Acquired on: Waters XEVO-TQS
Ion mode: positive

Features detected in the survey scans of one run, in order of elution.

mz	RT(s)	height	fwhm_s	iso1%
676.526	966	1.4e7	10	-
240.629	966	1.4e7	11	-
457.885	967	1.8e7	8	-
409.096	967	1.7e7	8	-
409.288	967	1.6e7	14	-
95.068	968	1.8e7	26	-
95.132	968	1.7e7	8	-
676.462	968	1.5e7	10	-
297.171	969	2.7e7	20	-
297.299	969	2.3e7	19	-
296.851	969	2.2e7	16	-
630.622	969	2.0e7	98	-
395.266	969	1.9e7	18	-
395.202	969	1.9e7	18	-
394.818	969	1.9e7	16	-
296.787	969	1.8e7	15	-
297.555	969	1.8e7	12	-
394.946	969	1.8e7	15	-
296.723	969	1.5e7	4	-
99.743	970	3.0e7	143	-
297.107	970	2.8e7	20	-
297.235	970	2.5e7	24	-
296.979	970	2.4e7	17	-
297.363	970	2.4e7	17	-
296.915	970	2.3e7	17	-
297.491	970	2.2e7	15	-
680.752	970	1.9e7	17	-
395.458	970	1.6e7	12	-
100.128	971	3.6e7	502	-
214.247	971	2.1e7	142	-
213.862	971	1.5e7	8	-
488.746	972	2.4e7	16	-
297.427	972	2.2e7	21	-
395.138	972	1.9e7	20	-
138.617	972	1.8e7	5	-
394.882	972	1.7e7	16	-
489.066	973	3.4e7	18	-
489.194	973	3.0e7	29	-
489.002	973	3.0e7	25	-
488.810	973	2.8e7	17	-
489.450	973	2.7e7	18	-
297.043	973	2.4e7	22	-
395.010	973	2.0e7	16	-
120.685	973	1.6e7	13	-
370.999	973	1.6e7	6	-
395.330	974	2.1e7	19	-
395.394	974	1.9e7	14	-
364.468	974	1.9e7	6	-
132.853	974	1.9e7	29	-
181.972	974	1.6e7	17	-
489.130	975	3.4e7	26	-
489.258	975	3.1e7	36	-
488.938	975	2.9e7	27	-
489.322	975	2.9e7	25	-
489.386	975	2.8e7	24	-
488.874	975	2.5e7	18	-
489.514	975	2.2e7	17	-
489.578	975	2.0e7	14	-
371.191	975	1.9e7	13	-
488.682	975	1.7e7	9	-
423.246	976	2.5e7	165	-
164.169	976	1.8e7	8	-
457.821	976	1.7e7	22	-
481.319	976	1.7e7	6	-
481.255	977	1.6e7	18	-
481.126	978	1.6e7	8	-
174.415	978	1.5e7	8	-
100.320	979	2.9e7	144	-
353.263	979	1.8e7	33	-
96.797	979	1.6e7	23	-
139.385	979	1.6e7	16	-
409.288	979	1.6e7	8	-
99.999	980	3.6e7	496	-
96.733	980	1.9e7	10	-
82.964	980	1.7e7	15	-
353.199	980	1.6e7	12	-
409.352	980	1.6e7	13	-
413.322	980	1.4e7	7	-
481.190	981	1.5e7	18	-
279.242	981	1.5e7	12	-
442.134	983	2.7e7	157	-
630.494	983	2.1e7	126	-
214.439	983	1.7e7	66	-
445.144	983	1.5e7	9	-
256.702	983	1.5e7	10	-
182.228	984	1.7e7	23	-
441.622	985	5.3e7	162	-
442.006	985	2.6e7	157	-
442.583	985	1.9e7	62	-
277.385	985	1.8e7	22	-
359.602	985	1.7e7	8	-
442.647	985	1.6e7	6	-
173.711	985	1.5e7	14	-
99.615	986	2.1e7	41	-
630.110	986	1.8e7	54	-
94.876	986	1.8e7	10	-
445.272	986	1.7e7	27	-
241.206	986	1.6e7	8	-
445.080	986	1.6e7	19	-
445.336	986	1.5e7	14	-
256.766	988	1.7e7	6	-
163.977	988	1.6e7	11	-
367.093	988	1.5e7	13	-
630.686	989	1.8e7	41	-
445.400	989	1.7e7	9	-
445.208	989	1.6e7	16	-
445.464	989	1.4e7	9	-
748.614	990	2.4e7	128	-
214.054	990	2.0e7	62	-
353.327	990	1.7e7	19	-
353.135	990	1.6e7	31	-
80.594	990	1.6e7	15	-
68.682	990	1.5e7	7	-
83.220	990	1.4e7	7	-
442.198	991	2.5e7	158	-
149.376	991	1.5e7	7	-
630.046	991	1.5e7	18	-
132.725	992	1.9e7	4	-
680.816	994	1.8e7	18	-
366.645	994	1.7e7	18	-
164.169	995	1.6e7	11	-
353.199	995	1.5e7	12	-
673.837	996	2.2e7	106	-
678.831	996	1.9e7	50	-
133.173	996	1.8e7	41	-
366.965	996	1.8e7	9	-
366.709	996	1.5e7	9	-
370.871	996	1.5e7	7	-
680.367	997	3.0e7	500	-
256.894	997	1.7e7	15	-
95.004	998	1.5e7	6	-
241.078	999	1.8e7	11	-
680.752	1000	2.1e7	28	-
630.110	1000	1.9e7	11	-
401.285	1000	1.9e7	19	-
82.964	1000	1.9e7	31	-
182.164	1000	1.8e7	64	-
83.284	1000	1.7e7	7	-
96.861	1000	1.6e7	7	-
441.814	1001	3.1e7	160	-
111.207	1001	2.1e7	18	-
68.938	1001	2.0e7	33	-
83.220	1001	1.9e7	26	-
371.063	1001	1.9e7	25	-
94.940	1001	1.6e7	28	-
748.486	1002	2.5e7	130	-
395.074	1002	2.3e7	13	-
111.143	1002	2.0e7	15	-
83.156	1002	2.0e7	33	-
395.458	1002	1.9e7	11	-
395.330	1002	1.8e7	16	-
394.562	1003	5.3e7	15	-
394.626	1003	4.5e7	17	-
394.690	1003	3.5e7	19	-
394.754	1003	2.8e7	21	-
100.960	1003	2.6e7	16	-
394.818	1003	2.6e7	20	-
111.079	1003	2.4e7	16	-
395.138	1003	2.1e7	24	-
394.882	1003	2.1e7	15	-
395.010	1003	2.0e7	20	-
110.823	1003	1.9e7	11	-
395.202	1003	1.9e7	19	-
395.266	1003	1.9e7	19	-
467.489	1003	1.8e7	67	-
100.768	1003	1.7e7	6	-
395.394	1003	1.7e7	14	-
394.114	1004	5.9e7	17	-
394.498	1004	5.8e7	15	-
392.705	1004	5.1e7	18	-
101.216	1004	2.2e7	12	-
100.896	1004	2.2e7	11	-
101.088	1004	2.1e7	14	-
394.946	1004	2.0e7	12	-
101.280	1004	1.8e7	8	-
82.644	1004	1.8e7	5	-
133.301	1004	1.7e7	6	-
488.938	1004	1.5e7	6	-
101.024	1005	2.3e7	11	-
101.152	1005	2.1e7	13	-
100.832	1005	1.9e7	10	-
110.759	1005	1.8e7	10	-
82.708	1005	1.8e7	25	-
401.029	1005	1.6e7	8	-
110.887	1006	2.0e7	15	-
111.015	1006	2.0e7	16	-
401.093	1006	1.8e7	17	-
401.349	1006	1.8e7	13	-
111.271	1006	1.8e7	15	-
748.806	1006	1.7e7	39	-
214.503	1006	1.7e7	37	-
401.157	1006	1.7e7	21	-
442.326	1007	2.5e7	164	-
82.836	1007	2.1e7	49	-
110.951	1007	2.1e7	14	-
82.772	1007	2.0e7	23	-
82.900	1007	1.9e7	24	-
335.142	1007	1.5e7	10	-
748.294	1008	2.5e7	128	-
748.422	1008	2.4e7	136	-
748.166	1008	2.1e7	117	-
748.102	1008	2.1e7	82	-
83.028	1008	2.0e7	28	-
276.937	1008	1.7e7	29	-
70.859	1008	1.6e7	11	-
748.550	1009	2.5e7	133	-
748.678	1009	2.1e7	118	-
173.903	1009	1.8e7	29	-
83.092	1009	1.8e7	32	-
400.836	1009	1.6e7	13	-
276.873	1009	1.6e7	8	-
748.742	1011	1.9e7	90	-
132.981	1011	1.8e7	66	-
335.270	1011	1.6e7	20	-
359.602	1012	1.7e7	7	-
494.380	1012	1.6e7	11	-
493.419	1013	4.4e7	32	-
748.230	1013	2.3e7	121	-
488.297	1013	2.0e7	23	-
488.169	1013	2.0e7	25	-
488.425	1013	2.0e7	19	-
488.617	1013	1.9e7	13	-
488.553	1013	1.8e7	20	-
489.002	1013	1.7e7	12	-
748.870	1013	1.7e7	8	-
471.523	1013	1.7e7	8	-
488.874	1013	1.6e7	19	-
630.622	1013	1.6e7	9	-
488.938	1013	1.6e7	13	-
256.894	1013	1.6e7	20	-
471.459	1013	1.5e7	18	-
440.790	1014	5.1e7	162	-
493.355	1014	4.6e7	30	-
441.686	1014	4.3e7	176	-
492.971	1014	4.0e7	34	-
492.907	1014	3.9e7	29	-
493.547	1014	3.8e7	31	-
441.750	1014	3.5e7	395	-
440.726	1014	3.3e7	160	-
441.878	1014	2.9e7	159	-
493.675	1014	2.8e7	29	-
459.037	1014	2.7e7	90	-
441.942	1014	2.6e7	159	-
442.070	1014	2.6e7	160	-
442.390	1014	2.4e7	157	-
442.455	1014	2.3e7	87	-
442.519	1014	2.2e7	148	-
442.583	1014	2.0e7	51	-
487.977	1014	2.0e7	17	-
471.202	1014	1.9e7	19	-
471.331	1014	1.9e7	19	-
488.041	1014	1.8e7	17	-
489.066	1014	1.7e7	12	-
442.647	1014	1.5e7	15	-
493.163	1015	4.9e7	29	-
493.483	1015	4.6e7	30	-
493.611	1015	3.6e7	28	-
492.843	1015	3.2e7	34	-
493.740	1015	2.6e7	27	-
139.257	1015	2.0e7	9	-
239.733	1015	1.9e7	30	-
493.932	1015	1.9e7	11	-
471.266	1015	1.9e7	20	-
488.489	1015	1.8e7	16	-
494.188	1015	1.8e7	13	-
471.394	1015	1.8e7	22	-
174.351	1015	1.7e7	17	-
471.010	1015	1.7e7	12	-
471.074	1015	1.7e7	15	-
494.124	1015	1.7e7	13	-
494.060	1015	1.6e7	9	-
493.227	1016	4.8e7	33	-
492.779	1016	2.5e7	30	-
488.105	1016	2.0e7	22	-
471.138	1016	1.9e7	19	-
493.996	1016	1.8e7	15	-
488.810	1016	1.5e7	13	-
748.358	1017	2.4e7	132	-
488.682	1017	1.6e7	14	-
493.291	1018	4.7e7	31	-
493.035	1018	4.3e7	32	-
488.233	1018	2.1e7	25	-
493.804	1018	2.1e7	23	-
493.868	1018	1.9e7	20	-
423.502	1018	1.9e7	40	-
335.206	1018	1.7e7	27	-
132.789	1018	1.6e7	11	-
493.099	1019	4.6e7	32	-
488.361	1019	2.2e7	23	-
69.130	1019	1.6e7	19	-
471.523	1019	1.5e7	6	-
407.303	1020	1.9e7	7	-
277.257	1020	1.8e7	98	-
213.990	1020	1.8e7	36	-
214.375	1020	1.7e7	26	-
494.252	1020	1.4e7	10	-
459.678	1021	1.8e7	53	-
229.807	1022	1.7e7	19	-
459.486	1023	2.6e7	112	-
459.550	1023	2.3e7	78	-
277.065	1023	1.8e7	27	-
97.182	1023	1.8e7	16	-
437.268	1023	1.5e7	12	-
121.326	1024	1.7e7	12	-
139.193	1024	1.7e7	18	-
676.142	1025	1.9e7	5	-
80.594	1025	1.8e7	9	-
68.874	1025	1.6e7	14	-
230.448	1025	1.6e7	14	-
326.690	1025	1.5e7	5	-
437.204	1026	1.5e7	5	-
414.923	1027	2.3e7	114	-
367.413	1027	2.1e7	48	-
673.837	1027	1.7e7	7	-
753.351	1027	1.6e7	8	-
630.110	1027	1.6e7	10	-
458.973	1028	2.6e7	88	-
415.371	1028	2.6e7	151	-
96.989	1028	1.9e7	24	-
185.366	1028	1.8e7	24	-
174.223	1028	1.6e7	13	-
83.028	1028	1.6e7	6	-
173.775	1028	1.5e7	14	-
202.656	1029	2.4e7	50	-
184.725	1029	2.0e7	47	-
97.053	1029	1.9e7	21	-
458.781	1029	1.7e7	33	-
213.926	1029	1.6e7	21	-
353.071	1029	1.5e7	7	-
415.243	1030	2.6e7	134	-
257.150	1030	1.7e7	19	-
94.876	1030	1.5e7	9	-
415.115	1031	2.6e7	135	-
407.175	1031	1.8e7	57	-
257.022	1031	1.7e7	18	-
138.937	1031	1.7e7	7	-
202.912	1033	3.4e7	105	-
367.093	1033	2.5e7	65	-
367.157	1033	2.5e7	76	-
414.795	1033	1.9e7	72	-
96.925	1033	1.7e7	23	-
69.130	1033	1.7e7	6	-
99.615	1033	1.6e7	15	-
68.874	1033	1.4e7	4	-
381.116	1033	1.4e7	10	-
423.054	1034	2.2e7	166	-
84.821	1034	1.6e7	7	-
68.938	1034	1.6e7	5	-
680.816	1034	1.5e7	11	-
68.810	1034	1.5e7	6	-
630.622	1034	1.5e7	10	-
202.976	1035	3.7e7	81	-
203.296	1035	3.2e7	162	-
202.784	1035	3.2e7	73	-
203.168	1036	3.7e7	75	-
367.285	1036	2.4e7	65	-
96.861	1036	1.7e7	9	-
121.262	1036	1.7e7	10	-
203.232	1037	3.3e7	159	-
267.780	1038	5.8e7	21	-
268.676	1038	3.7e7	21	-
267.716	1038	3.4e7	23	-
268.805	1038	2.5e7	23	-
269.125	1038	2.4e7	16	-
269.189	1038	2.4e7	21	-
415.563	1038	2.3e7	93	-
269.445	1038	2.2e7	12	-
269.317	1038	2.2e7	15	-
269.061	1038	2.1e7	19	-
268.933	1038	2.1e7	18	-
406.919	1038	1.8e7	33	-
203.040	1039	3.5e7	162	-
459.165	1039	2.8e7	152	-
459.614	1039	2.0e7	69	-
268.612	1040	5.1e7	21	-
203.104	1040	3.4e7	122	-
203.360	1040	2.7e7	77	-
366.901	1040	2.6e7	57	-
366.965	1040	2.4e7	59	-
407.047	1040	1.8e7	39	-
407.239	1040	1.8e7	34	-
366.645	1041	2.5e7	57	-
268.869	1041	2.1e7	18	-
277.449	1041	1.7e7	8	-
415.307	1042	2.8e7	135	-
366.581	1042	2.7e7	114	-
323.296	1042	1.9e7	12	-
366.069	1043	5.8e7	56	-
371.447	1043	5.3e7	27	-
679.791	1043	4.7e7	442	-
371.575	1043	4.2e7	26	-
366.517	1043	3.3e7	51	-
415.499	1043	2.4e7	110	-
318.942	1043	2.4e7	31	-
415.435	1043	2.3e7	131	-
414.859	1043	2.3e7	107	-
367.349	1043	2.2e7	69	-
277.321	1043	2.0e7	136	-
269.509	1043	1.9e7	9	-
371.319	1044	5.6e7	26	-
